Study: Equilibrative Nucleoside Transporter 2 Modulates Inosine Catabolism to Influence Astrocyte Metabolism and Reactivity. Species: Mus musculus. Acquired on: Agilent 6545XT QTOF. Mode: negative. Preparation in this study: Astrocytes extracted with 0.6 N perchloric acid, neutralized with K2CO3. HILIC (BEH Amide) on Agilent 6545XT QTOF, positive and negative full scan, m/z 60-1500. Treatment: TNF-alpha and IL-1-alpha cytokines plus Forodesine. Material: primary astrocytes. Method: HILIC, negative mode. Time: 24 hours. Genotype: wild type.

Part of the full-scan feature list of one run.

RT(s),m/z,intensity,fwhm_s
113,198.0,6.3e3,4
113,94.9,1.4e3,2
113,69.0,3.8e2,3
113,134.9,2.2e3,3
113,92.9,1.9e3,3
113,166.0,1.4e3,2
113,146.0,9.2e2,2
113,136.9,8.2e2,2
114,258.9,3.3e3,3
114,200.0,2.2e3,3
114,257.9,6.8e2,4
114,234.0,6.3e2,2
114,181.0,5.7e2,3
114,199.0,1.9e3,2
115,97.0,1.7e3,11
125,199.0,9.1e2,5
126,258.9,3.8e3,5
127,134.9,1.4e3,3
127,257.9,7.4e2,5
127,232.9,6.1e2,3
127,203.0,3.7e2,2
127,146.0,1.5e3,3
127,99.9,5.6e2,5
128,83.0,1.4e4,8
128,85.0,4.1e3,9
128,92.9,1.9e3,9
128,94.9,1.1e3,9
128,98.9,2.3e5,31
128,67.0,6.8e2,36
129,157.0,7.0e2,7
129,136.9,5.3e2,9
131,267.1,7.4e2,6
136,89.0,5.6e2,7
136,257.9,5.6e2,24
139,355.1,4.3e2,9
142,159.1,9.3e2,6
142,260.1,2.7e3,5
142,216.1,1.6e3,5
144,218.1,9.3e2,5
146,141.0,6.4e2,7
146,66.0,3.5e2,3
147,130.1,9.0e2,17
147,65.0,4.5e2,5
148,154.9,3.8e2,8
149,453.0,4.0e2,2
150,214.0,4.7e4,4
150,197.0,1.5e3,4
150,117.0,8.8e2,4
150,72.0,7.1e2,6
150,134.1,5.4e2,6
150,451.0,5.2e2,5
150,153.0,3.9e2,3
150,236.0,3.8e2,7
151,296.0,3.9e2,5
152,151.0,1.4e3,5
153,219.0,6.6e2,3
153,148.0,5.6e2,3
153,334.1,4.2e2,3
154,212.0,4.4e2,2
155,237.1,8.1e2,3
155,128.0,5.6e3,3
156,77.0,1.2e3,46
156,165.0,9.0e2,21
157,121.0,3.1e3,46
162,77.0,2.0e3,65
163,249.0,5.3e2,4
164,271.0,2.0e3,9
164,146.0,1.3e3,37
165,190.0,5.3e2,39
170,249.0,1.8e3,67
170,206.0,3.9e2,13
171,257.9,3.8e2,10
172,352.1,8.3e2,2
172,141.0,6.9e2,10
174,180.1,3.9e2,15
175,173.0,5.8e2,12
177,116.1,4.8e2,14
178,85.0,4.1e2,4
178,154.9,3.8e2,11
180,181.1,3.6e2,3
181,237.1,3.5e2,2
182,271.0,2.1e3,7
182,128.0,3.2e3,5
183,124.0,6.7e4,5
183,80.0,2.2e4,5
183,249.0,1.3e3,3
183,82.0,8.9e2,5
187,201.0,7.5e2,23
187,206.0,3.6e2,3
188,217.0,1.4e3,22
189,114.1,6.7e2,6
189,173.0,9.5e2,7
190,181.1,5.8e2,7
191,154.9,7.6e2,8
192,187.1,3.9e2,3
195,95.0,7.4e2,42
195,119.0,4.3e3,2
195,350.9,6.7e2,2
196,392.9,2.8e3,3
196,294.9,1.7e3,3
196,115.0,1.4e3,6
196,394.9,8.7e2,3
196,159.0,8.0e2,4
196,492.9,7.2e2,4
196,546.8,6.4e2,2
196,644.8,5.7e2,4
196,141.0,2.3e3,5
196,490.9,1.9e3,4
196,840.7,5.6e2,4
196,296.9,3.8e2,2
197,310.9,3.2e3,10
197,590.8,1.4e3,8
197,742.8,5.4e2,3
197,842.8,4.0e2,3
197,408.9,4.8e3,10
197,688.8,2.6e3,12
197,744.8,3.5e2,3
198,686.8,5.6e3,12
198,506.9,4.2e3,8
198,588.8,3.6e3,10
198,606.9,9.2e2,12
198,312.9,7.0e2,9
198,854.7,4.2e2,3
198,938.7,3.5e2,4
198,786.8,2.2e3,18
198,884.8,2.0e3,21
198,886.8,5.5e2,18
199,784.8,4.5e3,17
199,982.7,2.4e3,21
199,604.9,2.2e3,14
199,981.7,8.4e2,20
200,159.0,1.6e4,4
200,882.8,3.0e3,21
200,885.8,3.6e2,14
200,788.8,5.1e2,16
201,1176.7,8.2e2,20
201,1078.7,1.3e3,21
201,1276.7,4.8e2,21
201,1082.7,4.3e2,20
202,646.9,5.1e4,5
202,980.7,3.1e3,20
202,787.8,3.6e2,13
202,1178.7,8.0e2,21
203,1080.7,1.3e3,21
203,1274.7,3.6e2,19
204,143.0,5.1e2,24
205,646.9,5.3e4,17
205,648.9,1.8e4,21
205,158.0,9.9e3,25
205,984.7,7.3e2,21
205,1010.8,3.9e2,17
205,257.0,2.6e3,24
205,160.0,6.6e2,25
207,843.8,2.0e3,20
207,453.9,1.4e3,21
208,356.9,8.3e2,23
208,353.9,4.6e3,23
208,1140.7,3.9e2,17
209,157.0,3.9e5,25
209,744.8,3.5e4,20
209,746.8,1.4e4,20
209,647.9,3.9e3,22
209,256.0,1.2e3,24
209,1334.7,5.2e2,15
209,454.9,1.4e3,22
209,1088.8,4.8e2,15
211,941.8,1.3e3,19
211,844.8,8.3e3,19
211,1040.8,2.2e3,19
211,1234.7,6.4e2,17
211,1256.7,4.0e2,14
212,59.0,1.8e5,30
212,354.9,1.5e4,23
212,942.8,4.4e3,19
212,748.8,1.8e3,21
212,990.8,5.3e2,17
212,549.9,3.1e3,23
213,745.9,3.0e3,21
213,1039.8,1.1e3,17
213,452.9,2.0e4,22
213,550.9,1.1e4,22
213,1139.8,4.0e2,13
213,1284.7,3.9e2,11
214,548.9,4.7e4,22
214,1136.8,1.0e3,18
214,944.8,9.3e2,19
214,255.0,2.6e4,24
214,842.8,1.8e4,19
214,159.0,1.7e4,16
214,1038.8,2.7e3,18
214,552.9,1.1e3,23
214,845.8,1.1e3,20
214,1042.8,5.5e2,21
214,1186.7,5.2e2,12
215,352.9,1.1e5,23
215,450.9,1.0e5,22
215,940.8,7.0e3,19
215,60.0,2.2e3,31
215,846.8,1.4e3,20
215,1236.7,9.4e2,16
215,1235.7,6.0e2,16
215,1089.8,4.2e2,13
215,1138.8,1.2e3,16
216,1041.8,6.2e2,17
216,1285.7,3.8e2,13
217,61.0,5.4e2,29
220,88.0,7.0e2,7
220,964.8,5.8e2,3
221,532.9,1.4e4,3
221,630.9,1.3e4,3
221,728.9,9.3e3,3
221,826.9,5.5e3,3
221,730.9,2.8e3,3
221,828.8,2.2e3,3
221,924.8,2.0e3,3
221,1022.8,1.1e3,3
221,670.8,7.1e2,3
221,866.8,6.4e2,3
221,1120.8,4.8e2,3
221,434.9,3.6e4,3
221,337.0,3.3e4,2
221,239.0,1.8e4,2
221,614.9,9.9e3,2
221,712.9,7.3e3,2
221,810.9,4.8e3,1
221,616.9,2.0e3,2
221,908.9,1.8e3,1
221,241.0,1.0e3,2
221,295.0,6.0e2,2
222,321.0,4.5e4,2
222,419.0,3.8e4,2
222,501.0,1.7e4,2
222,599.0,1.4e4,2
222,516.9,1.3e4,2
222,696.9,9.8e3,2
222,518.9,1.9e3,1
222,403.0,6.5e4,2
222,665.0,2.5e4,2
222,583.0,2.1e4,2
222,681.0,1.2e4,2
222,763.0,9.8e3,1
222,765.0,1.6e3,1
222,1024.8,8.4e2,5
222,868.9,6.4e2,4
222,966.8,5.7e2,5
222,928.9,4.7e2,4
223,141.0,8.4e5,5
223,567.0,4.0e4,4
223,485.0,3.7e4,3
223,747.0,1.6e4,2
223,829.0,7.2e3,2
223,911.0,3.2e3,3
223,926.9,1.9e3,5
223,852.9,1.1e3,5
223,1008.9,1.1e3,3
223,99.0,1.0e3,3
223,1016.9,8.0e2,4
223,1091.0,4.7e2,3
223,223.0,9.1e4,5
223,649.0,4.9e4,3
223,993.0,1.8e3,4
223,1075.0,6.9e2,4
224,305.0,2.0e5,4
224,731.0,3.4e4,3
224,813.0,1.3e4,3
224,1067.0,6.0e2,2
224,1157.0,4.6e2,2
224,1026.0,3.9e2,5
224,387.0,2.7e5,4
224,469.0,1.3e5,3
224,551.0,9.1e4,3
224,633.0,8.2e4,3
224,715.0,5.0e4,3
224,797.0,1.5e4,3
224,895.0,4.9e3,3
224,879.0,4.4e3,3
224,977.0,3.0e3,3
224,961.0,2.2e3,2
224,1059.0,1.3e3,3
224,1043.0,8.7e2,2
224,985.0,7.7e2,3
224,1141.0,7.5e2,3
224,97.0,5.5e2,6
224,1223.0,4.9e2,2
224,1010.0,4.6e2,2
225,739.0,1.7e3,3
225,821.0,1.2e3,3
225,1001.0,9.6e2,4
225,903.0,7.7e2,3
225,1083.0,5.5e2,3
225,575.0,2.4e3,3
225,657.0,2.3e3,3
225,493.0,2.1e3,4
225,673.0,1.9e3,4
225,755.0,1.8e3,4
225,837.0,1.6e3,4
225,427.0,1.4e3,5
225,509.0,1.2e3,4
225,919.0,1.2e3,4
225,591.0,3.8e2,2
226,345.0,3.8e3,5
226,411.0,3.5e3,4
226,329.0,2.8e3,5
226,591.0,2.4e3,5
226,263.0,2.1e3,5
226,770.9,1.1e3,2
226,525.0,9.8e2,2
226,934.9,9.8e2,4
226,127.0,7.2e2,6
226,607.0,4.4e2,3
226,509.0,1.4e3,3
226,181.0,1.4e3,5
226,443.0,7.1e2,2
226,786.9,5.5e2,2
227,247.0,1.4e3,5
227,606.9,1.4e3,3
227,427.0,1.4e3,4
227,361.0,1.3e3,3
227,524.9,9.8e2,4
227,704.9,6.4e2,2
227,99.0,2.4e3,6
227,622.9,7.7e2,4
227,443.0,7.2e2,8
227,337.0,5.0e2,3
228,157.0,5.6e3,7
228,345.0,1.3e3,4
228,540.9,5.2e2,5
229,119.0,6.2e3,3
229,360.9,8.2e2,8
229,221.0,5.5e2,2
229,458.9,4.4e2,4
230,278.9,6.4e2,10
232,115.0,3.6e2,9
233,376.9,4.4e2,9
239,83.0,2.3e3,16
239,101.1,4.0e2,6
240,85.0,8.7e2,15
240,183.0,5.2e2,6
241,145.1,4.5e3,7
241,127.1,9.3e2,7
241,167.0,4.2e2,4
244,74.0,9.4e2,6
245,104.0,1.7e3,6
247,171.0,6.1e2,7
247,146.0,5.6e2,9
248,242.1,8.8e3,6
248,316.1,4.4e3,6
249,173.0,3.6e2,17
251,255.2,5.0e2,53
251,236.9,3.7e2,29
254,85.0,1.6e4,5
254,129.0,1.2e3,5
255,131.0,5.5e2,4
256,214.0,4.9e3,6
256,79.0,9.3e2,7
256,536.1,4.6e2,4
257,140.0,5.5e2,7
258,100.9,6.8e3,73
258,98.9,2.6e4,72
261,320.1,4.1e2,4
262,99.0,8.5e2,6
262,125.0,7.5e2,5
262,101.0,3.8e2,5
262,179.1,4.5e4,5
262,161.0,2.4e3,6
262,359.1,8.6e2,5
263,87.0,2.6e3,6
263,239.1,4.5e2,6
263,71.0,4.9e2,6
267,154.9,5.0e2,26
268,117.0,8.4e2,4
268,288.1,3.6e2,3
269,73.0,3.6e3,4
269,146.0,4.9e2,18
270,147.0,6.4e2,4
270,459.0,3.8e2,3
270,421.1,6.0e3,4
270,88.0,2.3e3,3
270,174.0,1.9e3,3
270,130.1,1.8e3,4
270,306.1,1.4e3,4
270,129.0,5.3e2,4
270,115.0,4.2e2,2
270,101.0,4.1e2,3
270,103.0,4.0e2,2
271,419.1,3.2e3,4
271,66.0,3.5e2,34
272,184.0,1.3e3,5
273,102.1,2.0e4,4
273,146.0,1.8e4,4
273,128.0,3.8e3,4
273,168.0,9.4e2,5
276,61.0,4.2e2,24
277,307.1,6.5e2,5
279,170.0,4.9e2,2
279,154.0,4.1e2,4
279,88.0,5.3e3,4
279,132.0,4.1e3,4
280,110.1,3.8e2,2
281,225.1,2.3e3,5
